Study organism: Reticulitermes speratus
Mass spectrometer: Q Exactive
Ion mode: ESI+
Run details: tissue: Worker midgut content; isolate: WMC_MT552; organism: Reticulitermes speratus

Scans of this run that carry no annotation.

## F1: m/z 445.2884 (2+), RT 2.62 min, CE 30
productMz = [606.3330, 359.0278, 283.1778, 221.1383, 199.1259, 177.1123, 155.0989, 149.1177, 146.0939, 139.0727, 134.0898, 133.0862, 131.0710, 124.0811, 102.0680, 91.5947, 90.9776, 90.0636, 89.0605, 87.0447, 80.0553, 73.0290]
ab = [4, 7, 4, 6, 6, 27, 4, 8, 4, 5, 4, 66, 4, 7, 13, 9, 4, 4, 100, 15, 14, 11]

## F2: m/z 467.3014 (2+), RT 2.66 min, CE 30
productMz = [932.1968, 779.1451, 283.1763, 243.1521, 221.1388, 199.1258, 177.1123, 155.0993, 149.1176, 146.0941, 134.0894, 133.0863, 131.0702, 124.0810, 107.0708, 102.0683, 91.5947, 90.0637, 89.0605, 87.0450, 80.0551, 73.0291]
ab = [3, 3, 4, 3, 5, 4, 25, 7, 7, 4, 3, 74, 5, 10, 4, 12, 8, 5, 100, 13, 9, 7]

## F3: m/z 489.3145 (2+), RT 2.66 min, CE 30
productMz = [827.3705, 579.6062, 430.3941, 395.9483, 283.1770, 221.1379, 177.1123, 175.0956, 168.1072, 156.5919, 155.0992, 149.1176, 146.0939, 134.0892, 133.0863, 124.0809, 102.0682, 91.5907, 89.0604, 87.0446, 80.0556, 73.0292]
ab = [4, 4, 3, 4, 4, 4, 36, 4, 4, 3, 6, 6, 6, 8, 96, 11, 12, 10, 100, 12, 7, 8]

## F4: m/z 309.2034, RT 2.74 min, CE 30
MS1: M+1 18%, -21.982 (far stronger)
productMz = [309.2016, 276.8749, 256.1609, 183.0996, 179.0489, 174.8214, 168.8092, 162.0229, 151.0728, 139.0732, 127.0726, 101.0604, 90.9773, 84.0816, 76.0223, 59.0500]
ab = [100, 20, 21, 30, 40, 20, 23, 25, 46, 76, 29, 29, 61, 35, 82, 24]

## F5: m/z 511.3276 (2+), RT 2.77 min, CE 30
productMz = [845.2107, 657.8771, 480.4551, 460.0956, 424.7959, 423.8087, 394.5164, 323.5975, 289.6929, 177.1125, 155.0993, 149.1172, 133.0863, 130.8044, 102.7501, 102.0684, 91.5942, 89.0605, 87.0448, 80.0553, 73.0290]
ab = [7, 7, 8, 6, 7, 7, 7, 6, 6, 26, 8, 8, 69, 6, 7, 13, 11, 100, 19, 9, 11]

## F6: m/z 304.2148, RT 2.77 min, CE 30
productMz = [199.1695, 112.1206, 111.1174, 89.0604, 83.0863, 71.0499, 70.0740, 69.0706, 55.0550]
ab = [7, 8, 100, 1, 1, 2, 1, 30, 1]

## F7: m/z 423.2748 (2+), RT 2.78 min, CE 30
productMz = [394.3248, 228.1057, 177.1124, 133.0867, 124.0808, 119.8366, 102.0682, 91.5950, 91.5888, 90.9773, 89.0605, 87.0446, 80.0550]
ab = [9, 9, 25, 53, 12, 10, 17, 26, 14, 26, 100, 9, 8]

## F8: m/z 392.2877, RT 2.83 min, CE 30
productMz = [376.2595, 302.1863, 293.1855, 150.0269, 149.0235, 71.0863, 57.0704]
ab = [100, 1, 2, 2, 10, 1, 2]

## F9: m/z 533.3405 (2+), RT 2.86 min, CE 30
productMz = [796.4728, 755.7177, 754.7442, 724.1698, 649.0022, 630.1099, 543.5875, 523.5151, 272.3315, 232.9772, 177.1118, 157.6776, 154.1818, 147.7347, 133.0861, 103.8722, 100.4835, 92.5092, 91.5938, 89.0605, 87.0448]
ab = [21, 20, 19, 20, 22, 17, 18, 17, 15, 18, 19, 17, 19, 14, 63, 15, 14, 15, 60, 100, 18]

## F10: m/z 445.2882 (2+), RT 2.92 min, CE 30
productMz = [430.2913, 338.1180, 299.6320, 260.4362, 212.2118, 207.7765, 199.1240, 177.1120, 155.0991, 149.1182, 134.0895, 133.8970, 133.0863, 124.0814, 109.0899, 102.0682, 91.5923, 89.0606, 87.0811, 87.0448, 80.0552, 73.0291]
ab = [4, 5, 5, 4, 4, 4, 4, 33, 13, 10, 7, 5, 82, 11, 5, 14, 17, 100, 5, 10, 18, 8]

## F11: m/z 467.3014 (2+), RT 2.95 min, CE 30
productMz = [256.6602, 221.1391, 178.1175, 177.1125, 175.0976, 155.0994, 149.1178, 146.0942, 134.0897, 133.0862, 131.0711, 124.0810, 117.0930, 107.0707, 102.0682, 91.5918, 90.0639, 89.0605, 87.0448, 80.0553, 73.0655, 73.0290]
ab = [2, 6, 3, 24, 2, 7, 6, 6, 4, 77, 3, 3, 2, 3, 13, 7, 3, 100, 12, 9, 5, 10]

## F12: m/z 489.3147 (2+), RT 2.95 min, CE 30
productMz = [878.7997, 503.2930, 283.1746, 235.4704, 221.1394, 199.1258, 196.8566, 177.1124, 149.1178, 134.0898, 133.0863, 131.0703, 124.0808, 120.9427, 107.0713, 102.0680, 91.5916, 90.0637, 89.0605, 87.0449, 80.0552, 73.0291]
ab = [4, 4, 8, 4, 6, 4, 4, 29, 9, 5, 85, 6, 8, 4, 4, 12, 10, 6, 100, 15, 11, 13]

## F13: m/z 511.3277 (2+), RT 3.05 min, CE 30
productMz = [996.2165, 683.9369, 570.6115, 441.8445, 426.1591, 256.2577, 177.1125, 170.7977, 133.0863, 131.0710, 125.7022, 107.0708, 104.4372, 91.5928, 90.3824, 89.0606, 87.0449, 73.9621, 73.0293]
ab = [8, 8, 7, 7, 7, 8, 29, 7, 61, 9, 8, 7, 7, 21, 6, 100, 11, 5, 10]

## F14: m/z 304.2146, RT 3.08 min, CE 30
productMz = [200.1727, 199.1696, 112.1207, 111.1174, 83.0863, 71.0499, 70.0741, 69.0707, 55.0550]
ab = [1, 7, 7, 100, 1, 2, 1, 29, 1]

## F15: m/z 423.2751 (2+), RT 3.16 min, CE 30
productMz = [504.4919, 499.0302, 237.5071, 235.5895, 199.1265, 177.1121, 155.1003, 149.0232, 133.0866, 94.9018, 91.5943, 90.9773, 89.0604, 80.0553, 74.9752, 73.0291]
ab = [10, 13, 9, 9, 13, 35, 11, 11, 66, 8, 30, 30, 100, 17, 9, 15]

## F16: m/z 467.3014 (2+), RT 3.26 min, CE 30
productMz = [759.1064, 407.1693, 283.1756, 221.1387, 199.1259, 177.1124, 164.1039, 155.0994, 149.1176, 146.0936, 134.0896, 133.0863, 131.0706, 124.0811, 107.0710, 102.0682, 91.5923, 90.0634, 89.0605, 87.0449, 80.0554, 73.0291]
ab = [3, 3, 3, 8, 7, 24, 4, 6, 7, 3, 5, 80, 4, 9, 5, 15, 8, 5, 100, 18, 10, 8]

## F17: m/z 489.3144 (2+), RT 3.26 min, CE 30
productMz = [767.6649, 367.3894, 265.1658, 221.1374, 195.9439, 177.1125, 149.1168, 134.0899, 133.0864, 131.0709, 124.0812, 107.0706, 103.3033, 102.0681, 91.5957, 91.5901, 90.0638, 89.0605, 87.0446, 80.0552, 73.0656, 73.0287]
ab = [4, 4, 4, 8, 3, 31, 8, 5, 74, 7, 12, 4, 3, 10, 5, 7, 3, 100, 14, 11, 5, 12]

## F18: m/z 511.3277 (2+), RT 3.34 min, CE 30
productMz = [964.4056, 784.1815, 782.6876, 382.4580, 221.1376, 203.7958, 177.1128, 162.8313, 149.1187, 148.9116, 133.8937, 133.0863, 123.9144, 114.0127, 102.0681, 96.8180, 91.6484, 91.5939, 90.0638, 89.0606, 87.0444, 80.0550]
ab = [10, 10, 9, 9, 9, 9, 39, 9, 8, 9, 8, 97, 8, 8, 15, 8, 10, 32, 8, 100, 24, 19]

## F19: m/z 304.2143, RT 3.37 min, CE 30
productMz = [199.1694, 112.1206, 111.1174, 71.0499, 70.0740, 69.0707, 55.0551]
ab = [7, 8, 100, 2, 1, 30, 1]

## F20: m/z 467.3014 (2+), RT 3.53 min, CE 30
productMz = [623.9180, 221.1386, 199.1255, 177.1122, 155.0993, 149.1174, 146.0940, 133.0862, 131.0704, 124.5830, 124.0809, 107.0711, 102.0681, 95.7945, 91.5939, 90.0637, 89.0605, 87.2000, 87.0447, 80.0554, 73.0655, 73.0291]
ab = [3, 6, 4, 34, 8, 8, 5, 93, 5, 4, 9, 4, 14, 3, 9, 3, 100, 3, 15, 11, 3, 12]

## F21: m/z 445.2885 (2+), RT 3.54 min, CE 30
productMz = [831.0834, 336.8031, 221.1384, 177.1122, 163.6296, 160.4216, 155.0992, 149.1174, 146.0940, 133.0862, 124.0811, 107.0713, 102.0685, 91.5908, 90.0634, 89.0605, 87.0447, 80.0549, 74.2698, 73.0291, 68.4613, 66.5899]
ab = [4, 4, 8, 26, 3, 3, 7, 4, 5, 92, 7, 3, 10, 10, 6, 100, 11, 7, 3, 10, 3, 3]

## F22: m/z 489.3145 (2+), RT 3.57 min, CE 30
productMz = [636.5792, 345.9237, 221.1372, 215.0334, 199.1245, 177.1128, 175.2429, 149.1176, 146.0950, 133.0862, 124.0811, 113.0598, 102.0682, 91.5953, 89.0606, 87.0446, 80.0552, 73.0653, 73.0292]
ab = [4, 4, 8, 3, 6, 24, 4, 8, 5, 88, 13, 4, 21, 9, 100, 14, 13, 4, 10]

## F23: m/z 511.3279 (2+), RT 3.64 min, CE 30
productMz = [958.5292, 346.8237, 285.7321, 279.6382, 199.1266, 177.1123, 175.0976, 155.0991, 149.1175, 133.0863, 124.0809, 102.0682, 91.5945, 90.8721, 90.0640, 89.0606, 88.7239, 87.0445, 73.0292]
ab = [8, 6, 6, 6, 6, 21, 5, 10, 7, 79, 8, 13, 13, 6, 6, 100, 5, 19, 8]

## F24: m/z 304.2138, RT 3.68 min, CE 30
productMz = [199.1695, 112.1207, 111.1174, 71.0499, 70.0740, 69.0707, 55.0549]
ab = [7, 7, 100, 2, 1, 29, 1]

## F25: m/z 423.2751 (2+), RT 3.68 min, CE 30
productMz = [674.8991, 495.8891, 455.6651, 288.0469, 236.9069, 236.7010, 177.1127, 156.9651, 133.0861, 127.7396, 124.0809, 122.3348, 102.0685, 96.7267, 91.5947, 90.9776, 89.0606, 87.0448, 81.6949, 78.1547, 77.0386, 70.5748]
ab = [16, 16, 16, 13, 14, 12, 23, 13, 73, 10, 16, 13, 17, 11, 26, 29, 100, 14, 10, 11, 10, 10]

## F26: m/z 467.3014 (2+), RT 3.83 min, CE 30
productMz = [283.1721, 221.1385, 199.1266, 178.1162, 177.1125, 164.1054, 155.0994, 149.1178, 146.0935, 134.0896, 133.0863, 131.0702, 124.0813, 117.0910, 102.5696, 102.0680, 91.5947, 89.0605, 87.0448, 80.0553, 73.0654, 73.0291]
ab = [3, 7, 4, 3, 27, 3, 6, 6, 5, 5, 81, 5, 8, 4, 3, 15, 6, 100, 13, 9, 3, 9]

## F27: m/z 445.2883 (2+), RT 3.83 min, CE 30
productMz = [564.6740, 381.7996, 336.8045, 265.1655, 224.6325, 221.1387, 199.1260, 177.1120, 155.0993, 149.1174, 134.0893, 133.0863, 131.0706, 124.0812, 102.0683, 91.5947, 90.0640, 89.0606, 87.0446, 80.0551, 73.0290, 69.0706]
ab = [4, 4, 4, 5, 4, 11, 6, 32, 8, 8, 7, 85, 6, 10, 12, 9, 5, 100, 15, 14, 11, 5]

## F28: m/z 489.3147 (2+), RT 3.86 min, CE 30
productMz = [970.8555, 964.5853, 521.0118, 345.8477, 241.3516, 199.1253, 177.1125, 155.0993, 149.1171, 146.0943, 134.0898, 133.0863, 131.0703, 124.0808, 102.0680, 91.5954, 90.9764, 89.0605, 87.0444, 80.0553, 74.7497, 73.0291]
ab = [4, 4, 4, 4, 4, 6, 24, 8, 9, 4, 6, 83, 5, 4, 7, 7, 4, 100, 12, 14, 3, 10]

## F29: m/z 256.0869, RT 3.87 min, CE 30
productMz = [214.3524, 206.0240, 186.9918, 182.3344, 174.0215, 168.4276, 163.9765, 163.0748, 156.0107, 146.9611, 145.9657, 142.3024, 131.9738, 130.9790, 128.9503]
ab = [20, 21, 43, 17, 58, 26, 54, 44, 21, 30, 43, 16, 34, 24, 100]

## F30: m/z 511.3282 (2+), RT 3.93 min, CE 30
productMz = [540.2371, 488.5690, 442.8174, 411.2372, 347.3813, 190.1232, 177.1124, 146.0944, 141.0023, 134.0900, 133.0862, 127.2795, 124.0811, 122.8289, 104.4806, 102.0682, 91.5945, 89.0605, 87.0448, 74.4250, 73.0759, 73.0292]
ab = [9, 8, 8, 8, 7, 9, 28, 9, 7, 7, 80, 6, 8, 6, 7, 21, 27, 100, 19, 6, 6, 15]

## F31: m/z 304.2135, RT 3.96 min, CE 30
productMz = [200.1729, 199.1694, 112.1207, 111.1174, 71.0499, 70.0740, 69.0707, 55.0550]
ab = [1, 7, 7, 100, 2, 1, 29, 1]

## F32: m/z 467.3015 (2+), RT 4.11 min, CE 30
productMz = [896.3163, 283.1737, 221.1391, 199.1248, 177.1127, 164.1052, 155.0992, 149.1174, 146.0944, 134.0896, 133.0862, 131.0706, 124.0811, 107.0708, 102.0681, 91.5908, 90.0636, 89.0605, 87.0449, 80.0553, 73.0655, 73.0290]
ab = [3, 4, 5, 6, 27, 4, 5, 7, 5, 6, 76, 4, 9, 5, 15, 4, 4, 100, 12, 9, 4, 8]

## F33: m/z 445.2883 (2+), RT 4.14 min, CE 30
productMz = [519.5356, 412.5935, 359.0260, 277.8624, 251.4166, 221.1388, 199.1265, 177.1125, 155.0988, 149.1178, 146.0940, 134.0894, 133.0862, 131.0714, 124.0810, 102.0682, 91.5924, 91.0581, 89.0606, 87.0446, 80.0556, 73.0290]
ab = [5, 5, 6, 5, 5, 8, 8, 34, 10, 11, 7, 5, 80, 6, 9, 16, 10, 5, 100, 9, 9, 13]

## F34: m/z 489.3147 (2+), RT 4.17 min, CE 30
productMz = [645.9453, 248.5662, 239.1505, 221.1398, 199.1268, 196.3724, 177.1124, 155.0992, 149.1178, 134.0895, 133.0862, 131.0707, 124.0811, 102.0681, 101.8716, 91.5957, 91.5900, 90.0635, 89.0604, 87.0449, 80.0552, 73.0290]
ab = [4, 3, 4, 6, 4, 3, 23, 5, 6, 4, 80, 5, 11, 12, 4, 7, 6, 5, 100, 15, 10, 12]

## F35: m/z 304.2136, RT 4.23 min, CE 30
productMz = [199.1695, 112.1206, 111.1173, 71.0499, 70.0740, 69.0707, 55.0550]
ab = [7, 8, 100, 2, 1, 31, 1]

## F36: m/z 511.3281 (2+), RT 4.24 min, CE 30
productMz = [869.3406, 802.2628, 732.3700, 577.8734, 491.5876, 405.2546, 333.0279, 295.8206, 221.1380, 177.8681, 177.1128, 147.9083, 133.0863, 124.0812, 102.0680, 91.5949, 89.0605, 87.0448, 80.0553, 73.0287]
ab = [9, 9, 9, 9, 9, 7, 8, 8, 8, 7, 31, 7, 95, 7, 15, 22, 100, 13, 7, 9]

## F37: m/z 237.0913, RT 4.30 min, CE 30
productMz = [216.0682, 195.0448, 179.1437, 177.0339, 174.0215, 167.0498, 156.0111, 152.9977, 149.0238, 148.9902, 139.0546, 134.9872, 130.9793, 125.0030, 113.9639, 111.9850, 111.0237, 106.9927, 97.0083, 90.9771, 88.9689, 78.9979]
ab = [7, 14, 14, 14, 10, 19, 7, 80, 12, 8, 8, 33, 17, 100, 8, 15, 15, 50, 37, 7, 8, 10]

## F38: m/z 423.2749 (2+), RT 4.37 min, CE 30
productMz = [679.4642, 643.4405, 605.4224, 503.5118, 433.9132, 398.0416, 391.6921, 346.4991, 313.9905, 278.8999, 177.1124, 159.9703, 155.1001, 133.0862, 124.0811, 102.0689, 91.5961, 91.5903, 90.9771, 89.0605, 80.0554, 73.0292]
ab = [11, 10, 10, 11, 11, 10, 14, 10, 11, 10, 27, 9, 12, 79, 13, 11, 19, 16, 32, 100, 9, 11]

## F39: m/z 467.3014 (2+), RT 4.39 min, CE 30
productMz = [283.1772, 221.1386, 178.1150, 177.1122, 155.0990, 149.1176, 146.0941, 134.0900, 133.0863, 131.0710, 124.0809, 111.0736, 107.0712, 102.0681, 91.5951, 91.5901, 90.0638, 89.0605, 87.0451, 80.0553, 73.0656, 73.0291]
ab = [4, 7, 3, 25, 7, 8, 4, 6, 79, 4, 8, 3, 4, 15, 5, 4, 4, 100, 15, 10, 4, 12]

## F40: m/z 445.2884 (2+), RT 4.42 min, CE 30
productMz = [750.5339, 617.6913, 595.4022, 359.0265, 357.5701, 221.1418, 199.1254, 177.1124, 155.1001, 149.1176, 134.0900, 133.0862, 131.0710, 124.0809, 107.0712, 102.0680, 91.5924, 89.0606, 87.0448, 80.0552, 73.0656, 73.0290]
ab = [4, 5, 5, 5, 4, 4, 7, 30, 6, 7, 5, 83, 6, 11, 4, 13, 8, 100, 11, 11, 5, 10]

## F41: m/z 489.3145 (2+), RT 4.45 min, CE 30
productMz = [913.2123, 523.1297, 418.1293, 322.7929, 283.1755, 232.3940, 221.1385, 177.1121, 175.0973, 155.0990, 149.1180, 134.0897, 133.0863, 131.0703, 124.0808, 107.0715, 102.0681, 91.5911, 89.0604, 87.0450, 80.0551, 73.0290]
ab = [4, 4, 3, 3, 4, 4, 9, 25, 5, 5, 7, 6, 89, 3, 9, 4, 11, 6, 100, 18, 9, 10]

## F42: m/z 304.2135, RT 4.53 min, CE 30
productMz = [199.1694, 112.1206, 111.1174, 71.0499, 70.0740, 69.0707, 55.0550]
ab = [7, 8, 100, 2, 1, 28, 1]

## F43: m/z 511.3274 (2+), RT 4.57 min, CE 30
productMz = [446.8299, 301.7697, 272.9120, 253.7564, 221.1386, 177.1127, 158.4801, 133.0863, 102.0678, 91.5942, 89.0605, 87.9560, 87.0447, 85.9736, 80.0551, 73.0291, 72.5241]
ab = [9, 7, 8, 8, 11, 29, 8, 84, 8, 33, 100, 8, 9, 8, 17, 12, 7]

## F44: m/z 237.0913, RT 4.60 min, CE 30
productMz = [195.0443, 179.1436, 177.0346, 174.0218, 167.0497, 156.0109, 152.9977, 149.0392, 149.0237, 148.9896, 146.9742, 134.9873, 130.9797, 125.0030, 111.9848, 111.0237, 106.9927, 97.0082, 90.9772, 88.9691, 78.9978, 70.9585]
ab = [16, 11, 19, 7, 26, 9, 91, 8, 11, 6, 6, 34, 12, 100, 14, 13, 58, 39, 7, 8, 8, 8]

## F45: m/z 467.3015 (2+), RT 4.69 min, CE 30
productMz = [880.0378, 472.0567, 221.1379, 199.1253, 178.1161, 177.1122, 164.1052, 155.0994, 149.1175, 134.0893, 133.0862, 131.0705, 124.0815, 111.0736, 107.0710, 102.0682, 91.5931, 89.0605, 87.0449, 80.0552, 73.0655, 73.0291]
ab = [3, 3, 5, 3, 3, 24, 4, 7, 7, 5, 69, 5, 8, 3, 3, 14, 6, 100, 13, 13, 3, 12]

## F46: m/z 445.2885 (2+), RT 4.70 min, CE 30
productMz = [468.1093, 457.2086, 453.1288, 396.2332, 283.1762, 221.1388, 177.1124, 155.5511, 155.0995, 149.1179, 146.0937, 134.0892, 133.0861, 124.0816, 102.0681, 91.5915, 90.0638, 89.0604, 87.0812, 87.0446, 80.0552, 73.0291]
ab = [4, 4, 3, 4, 4, 6, 23, 3, 9, 4, 3, 4, 73, 7, 20, 9, 4, 100, 4, 7, 8, 12]

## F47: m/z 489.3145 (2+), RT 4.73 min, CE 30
productMz = [788.4485, 765.8701, 704.4266, 472.2615, 452.9805, 221.1384, 199.1251, 198.8834, 177.1124, 155.0993, 149.1177, 134.0892, 133.0863, 124.0808, 107.0709, 102.0681, 91.5923, 89.0605, 87.0446, 80.0554, 74.7942, 73.0292]
ab = [4, 4, 4, 4, 3, 4, 5, 4, 34, 8, 9, 8, 92, 9, 6, 8, 12, 100, 15, 9, 4, 11]

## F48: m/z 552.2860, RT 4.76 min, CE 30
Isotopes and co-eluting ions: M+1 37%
productMz = [458.4243, 238.1231, 224.1075, 203.1646, 195.2083, 105.0344, 95.1276, 72.0083, 69.8938]
ab = [18, 100, 35, 20, 17, 32, 17, 17, 15]

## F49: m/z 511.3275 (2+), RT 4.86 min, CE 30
productMz = [587.2911, 351.0327, 315.7474, 282.1556, 221.1387, 199.2597, 177.1128, 170.9177, 155.0992, 133.0863, 130.3942, 107.3807, 92.7060, 91.5933, 89.0605, 87.0444, 84.5642, 80.5711, 80.0549, 73.0654, 73.0291]
ab = [8, 7, 8, 7, 12, 8, 20, 7, 15, 88, 7, 8, 5, 14, 100, 14, 6, 6, 7, 6, 8]

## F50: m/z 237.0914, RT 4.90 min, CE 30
productMz = [216.0679, 195.0455, 179.1431, 177.0341, 174.0208, 167.0497, 156.0111, 152.9977, 149.0237, 148.9900, 146.9743, 134.9872, 130.9792, 125.0030, 113.9642, 111.9852, 111.0242, 106.9926, 97.0082, 90.9773, 78.9979, 70.9586]
ab = [7, 12, 9, 17, 12, 21, 9, 77, 9, 10, 9, 34, 16, 100, 11, 17, 12, 52, 38, 8, 7, 8]

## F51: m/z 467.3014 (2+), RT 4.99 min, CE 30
productMz = [283.1766, 265.1654, 221.1395, 199.1254, 177.1122, 155.0992, 149.1177, 134.0904, 133.0862, 131.0706, 124.0811, 112.6555, 107.0709, 102.5695, 102.0681, 91.5941, 90.0637, 89.0605, 87.0450, 80.0552, 73.0654, 73.0291]
ab = [4, 3, 4, 3, 24, 11, 9, 3, 81, 4, 10, 3, 4, 3, 11, 7, 4, 100, 13, 10, 4, 9]

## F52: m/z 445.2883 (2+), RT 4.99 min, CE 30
productMz = [381.8004, 359.0284, 232.7160, 231.5442, 221.1389, 199.1267, 177.1122, 155.0998, 149.1176, 146.0948, 134.0898, 133.0862, 124.0809, 102.0683, 91.5923, 90.0637, 89.6025, 89.0606, 87.0448, 80.0552, 73.0655, 73.0290]
ab = [4, 6, 4, 4, 8, 5, 29, 7, 4, 7, 5, 73, 12, 15, 15, 6, 4, 100, 11, 14, 5, 13]

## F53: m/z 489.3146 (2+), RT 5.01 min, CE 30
productMz = [598.4751, 572.0963, 530.0033, 449.9765, 406.9002, 221.1385, 177.1128, 155.0991, 149.1180, 146.0945, 134.0891, 133.0863, 131.0706, 124.0808, 107.0707, 102.0681, 91.5928, 90.0636, 89.0605, 87.0449, 80.0554, 73.0293]
ab = [4, 5, 4, 4, 4, 9, 28, 6, 5, 6, 4, 75, 5, 10, 4, 9, 13, 4, 100, 17, 12, 5]

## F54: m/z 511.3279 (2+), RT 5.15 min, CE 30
productMz = [726.5240, 568.8450, 487.6743, 482.4728, 436.3039, 339.3929, 339.3504, 221.1393, 184.4040, 181.7867, 177.1125, 155.0993, 133.0862, 124.0810, 102.0681, 94.8089, 91.5931, 89.0605, 87.0446, 80.0554, 73.0290, 71.1816]
ab = [9, 7, 8, 8, 8, 8, 10, 10, 6, 7, 32, 11, 94, 9, 12, 7, 29, 100, 17, 14, 7, 7]

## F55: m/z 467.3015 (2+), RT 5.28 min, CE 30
productMz = [373.3009, 221.1391, 199.1262, 177.1123, 164.1046, 155.0994, 149.1174, 148.3838, 146.0941, 134.0898, 133.0862, 131.0704, 124.0813, 107.0706, 102.0680, 91.5927, 90.0633, 89.0605, 87.0448, 80.0555, 73.0655, 73.0292]
ab = [3, 4, 4, 35, 4, 9, 6, 3, 4, 4, 82, 5, 6, 6, 12, 7, 3, 100, 16, 11, 5, 10]

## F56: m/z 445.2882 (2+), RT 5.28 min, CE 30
productMz = [491.8947, 314.3501, 283.1760, 221.1385, 177.1122, 155.0994, 149.1177, 137.9383, 134.0901, 133.0862, 131.0702, 124.0812, 107.0712, 102.0680, 91.5950, 91.5899, 89.0605, 87.0448, 80.0553, 73.0292, 69.9404, 69.5989]
ab = [4, 4, 6, 6, 26, 8, 8, 3, 6, 63, 5, 13, 5, 14, 7, 5, 100, 14, 13, 10, 3, 4]

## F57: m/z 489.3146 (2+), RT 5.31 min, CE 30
productMz = [471.5384, 448.4639, 367.9810, 283.1757, 221.1381, 199.1250, 177.1126, 155.0988, 149.1176, 146.0947, 134.0898, 133.0862, 131.0708, 124.0808, 107.0711, 102.0681, 98.7273, 91.5924, 89.0606, 87.0450, 80.0554, 73.0293]
ab = [4, 4, 4, 5, 6, 4, 28, 7, 7, 5, 10, 80, 5, 5, 5, 11, 4, 13, 100, 15, 6, 8]

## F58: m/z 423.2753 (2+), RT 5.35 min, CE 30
productMz = [820.1777, 473.5207, 291.8755, 177.1127, 133.0863, 102.0681, 91.5929, 90.9772, 89.0605, 87.0446, 76.9715]
ab = [10, 10, 9, 20, 58, 11, 29, 20, 100, 12, 7]

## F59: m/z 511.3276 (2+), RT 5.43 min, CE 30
productMz = [566.5355, 177.1126, 149.1180, 138.8474, 136.5507, 133.0864, 130.0768, 124.0809, 102.0678, 95.0610, 91.5931, 89.0606, 88.9159, 87.0449, 80.0551, 73.8794, 73.0654, 73.0292]
ab = [8, 20, 7, 7, 6, 83, 7, 12, 15, 6, 35, 100, 8, 20, 8, 6, 7, 12]

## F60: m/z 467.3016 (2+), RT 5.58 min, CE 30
productMz = [337.5118, 221.1384, 199.1248, 178.1166, 177.1123, 164.1050, 155.0988, 149.1181, 146.0936, 134.0896, 133.0862, 131.0708, 124.0813, 107.0706, 102.0682, 91.5907, 90.0634, 89.0605, 87.0451, 80.0552, 73.0656, 73.0292]
ab = [3, 4, 3, 4, 25, 5, 5, 5, 6, 4, 74, 7, 11, 5, 14, 7, 4, 100, 13, 9, 3, 11]

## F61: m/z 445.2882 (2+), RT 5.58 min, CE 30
productMz = [852.4567, 359.0289, 276.7129, 221.1385, 200.2624, 199.1261, 177.1127, 164.1056, 155.1002, 149.1172, 146.0939, 134.0895, 133.0863, 131.0708, 124.0816, 107.0707, 102.0680, 91.5939, 89.0606, 87.0449, 80.0552, 73.0292]
ab = [4, 6, 4, 10, 4, 10, 33, 6, 5, 7, 6, 7, 85, 6, 4, 6, 17, 9, 100, 17, 10, 14]

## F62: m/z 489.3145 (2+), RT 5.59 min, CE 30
productMz = [293.0598, 230.2873, 221.1392, 199.1245, 177.1124, 175.0969, 159.2778, 155.1002, 133.0862, 131.0708, 124.0811, 111.0446, 107.0708, 102.0679, 100.2432, 95.1104, 91.5947, 89.0605, 87.0450, 80.0551, 73.0291, 72.4330]
ab = [3, 3, 8, 4, 28, 6, 3, 4, 76, 4, 7, 3, 6, 12, 3, 3, 7, 100, 15, 9, 8, 3]

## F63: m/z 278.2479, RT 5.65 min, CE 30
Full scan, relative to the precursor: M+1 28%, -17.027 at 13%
productMz = [261.2215, 243.2117, 226.9284, 222.9615, 219.0573, 213.9406, 209.0813, 191.0709, 167.0344, 149.1330, 149.0237, 137.1326, 133.9505, 123.1173, 115.9641, 109.1019, 95.0862, 93.0702, 90.9774, 81.0706, 67.0550, 57.0708]
ab = [2, 1, 1, 3, 1, 1, 8, 5, 3, 1, 100, 1, 1, 2, 1, 2, 4, 1, 2, 4, 2, 8]
